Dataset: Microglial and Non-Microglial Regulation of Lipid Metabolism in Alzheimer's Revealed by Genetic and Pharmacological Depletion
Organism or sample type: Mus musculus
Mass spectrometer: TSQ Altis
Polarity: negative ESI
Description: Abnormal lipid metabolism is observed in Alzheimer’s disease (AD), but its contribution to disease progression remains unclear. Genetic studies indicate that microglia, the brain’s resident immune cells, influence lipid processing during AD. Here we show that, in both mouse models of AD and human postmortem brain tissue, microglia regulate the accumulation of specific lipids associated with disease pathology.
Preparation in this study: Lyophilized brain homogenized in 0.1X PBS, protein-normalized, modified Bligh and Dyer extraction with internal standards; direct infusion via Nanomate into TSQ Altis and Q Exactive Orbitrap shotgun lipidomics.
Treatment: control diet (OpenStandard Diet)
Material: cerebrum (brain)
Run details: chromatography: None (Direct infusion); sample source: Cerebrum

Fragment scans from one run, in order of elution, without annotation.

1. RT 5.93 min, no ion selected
(550.3716,69) | (551.3562,15) |
(564.4108,100) | (565.5164,27) |
(646.3523,24) | (647.7701,3)

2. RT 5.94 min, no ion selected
(515.3370,7) | (550.5118,100) |
(551.6140,6) | (564.4129,100) |
(565.4624,21) | (566.5007,2) |
(580.5032,8) | (582.5846,11) |
(632.7492,8) | (646.7191,23)

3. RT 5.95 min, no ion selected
(541.4174,17) | (550.3430,89) |
(551.6727,16) | (555.4276,7) |
(559.1989,6) | (564.4858,100) |
(565.5183,38) | (575.5000,2) |
(582.7500,6) | (587.0833,16) |
(592.5870,3) | (593.8333,6) |
(614.0000,19) | (620.4167,6) |
(646.6130,42) | (662.5842,4) |
(680.5000,3) | (696.9182,5)

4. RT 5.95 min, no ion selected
(507.1671,5) | (511.2509,11) |
(525.4167,8) | (550.5028,40) |
(551.5965,26) | (552.3133,17) |
(554.3337,7) | (564.4933,100) |
(565.4495,4) | (567.2556,7) |
(634.7186,8) | (639.6667,17) |
(646.5464,12) | (647.5108,10) |
(649.5833,3) | (653.2500,3) |
(657.5046,16) | (689.5016,13)

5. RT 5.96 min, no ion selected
(515.3333,10) | (517.2631,3) |
(536.3045,2) | (550.4664,44) |
(551.2512,2) | (552.3333,6) |
(564.4000,100) | (565.3818,25) |
(569.8333,4) | (589.1707,3) |
(600.4172,2) | (604.5003,6) |
(626.8333,10) | (646.6771,11) |
(647.4572,12) | (669.1723,2)

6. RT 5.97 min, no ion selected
(535.4187,10) | (550.5526,45) |
(551.3652,9) | (555.5737,3) |
(564.3658,100) | (565.5563,11) |
(592.5462,8) | (621.5847,3) |
(634.5007,4) | (636.8333,4) |
(639.6677,3) | (646.7346,18) |
(647.6353,4)

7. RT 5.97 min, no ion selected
(550.5369,55) | (564.3116,100) |
(565.3409,15) | (566.4176,4) |
(571.0000,5) | (582.3333,4) |
(592.7584,2) | (607.2512,5) |
(618.5000,2) | (646.6551,12) |
(648.8096,4)

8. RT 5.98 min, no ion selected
(550.4735,75) | (551.4509,37) |
(552.3168,14) | (564.5485,100) |
(565.5082,22) | (618.4764,5) |
(626.0000,4) | (633.5833,2) |
(646.4569,9) | (647.9169,10) |
(666.8333,5)

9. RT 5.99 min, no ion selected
(546.3339,17) | (550.5165,44) |
(551.4667,26) | (552.4437,16) |
(555.3345,5) | (556.0833,4) |
(564.4680,100) | (565.5457,17) |
(566.8254,11) | (577.5833,2) |
(618.5000,4) | (619.1667,16) |
(620.6616,13) | (646.6392,29) |
(647.3333,7) | (649.7500,4) |
(659.5917,7)

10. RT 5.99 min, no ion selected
(523.6667,4) | (536.6667,4) |
(550.6022,46) | (551.2960,13) |
(564.4453,100) | (565.5077,31) |
(569.5850,15) | (595.2500,7) |
(610.9167,6) | (613.1671,8) |
(620.4229,9) | (622.4167,4) |
(646.7386,8) | (647.5704,8) |
(660.5837,11) | (674.4167,2) |
(690.4559,4) | (691.5833,6)

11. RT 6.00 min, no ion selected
(515.2788,2) | (519.4173,5) |
(536.7500,5) | (541.4167,3) |
(550.5012,34) | (551.5034,7) |
(557.1667,2) | (564.5121,100) |
(566.5833,3) | (581.5000,4) |
(618.4167,3) | (646.6088,5) |
(648.6667,3) | (675.5833,9)

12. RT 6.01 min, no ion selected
(550.4878,44) | (551.4190,15) |
(564.4721,100) | (565.4017,8) |
(583.4180,6) | (592.3242,16) |
(646.7880,9) | (647.5007,6) |
(650.9167,6) | (658.5836,4)
